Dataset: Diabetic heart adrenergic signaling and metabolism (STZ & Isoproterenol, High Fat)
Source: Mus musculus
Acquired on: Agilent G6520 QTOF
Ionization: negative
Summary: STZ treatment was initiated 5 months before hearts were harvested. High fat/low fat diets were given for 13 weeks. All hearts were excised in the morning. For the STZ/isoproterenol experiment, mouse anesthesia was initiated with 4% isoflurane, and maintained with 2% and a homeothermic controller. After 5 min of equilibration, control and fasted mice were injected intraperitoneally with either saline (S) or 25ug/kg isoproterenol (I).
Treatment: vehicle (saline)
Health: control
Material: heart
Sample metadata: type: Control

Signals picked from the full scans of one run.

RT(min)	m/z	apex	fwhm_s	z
7.35	139.977	3.5e3	40	-
7.35	847.580	8.4e2	7	-
7.37	723.472	1.2e3	104	-
7.37	186.104	1.1e3	17	-
7.38	277.204	8.7e2	50	-
7.38	1121.985	8.6e2	249	-
7.40	885.515	1.9e3	111	-
7.40	828.527	1.6e3	107	-
7.40	331.250	1.1e3	60	-
7.40	134.887	8.6e2	33	-
7.43	328.221	1.0e3	28	-
7.43	208.061	1.0e3	61	-
7.45	211.070	1.8e3	45	-
7.45	620.576	1.7e3	145	-
7.45	617.251	1.4e3	25	-
7.47	776.524	4.0e3	208	-
7.48	443.114	1.8e3	79	-
7.48	617.255	1.1e3	13	-
7.48	801.522	8.6e2	57	-
7.52	157.080	1.2e3	9	-
7.52	391.273	9.0e2	45	-
7.52	465.128	8.4e2	6	-
7.53	130.053	2.3e3	19	-
7.53	585.285	8.5e2	18	-
7.55	825.533	8.9e2	17	-
7.57	802.533	1.6e3	52	-
7.57	653.225	1.2e3	21	1
7.57	600.214	1.1e3	38	-
7.57	305.234	9.0e2	28	-
7.58	173.090	1.9e3	7	-
7.60	822.545	1.5e3	61	-
7.60	745.482	8.0e2	38	-
7.62	856.519	1.2e3	49	-
7.62	258.908	1.0e3	24	-
7.63	596.505	4.2e3	51	-
7.63	772.501	1.1e3	53	-
7.63	835.503	1.1e3	8	-
7.63	146.017	8.6e2	8	-
7.63	693.427	8.6e2	43	-
7.65	237.080	1.6e3	8	-
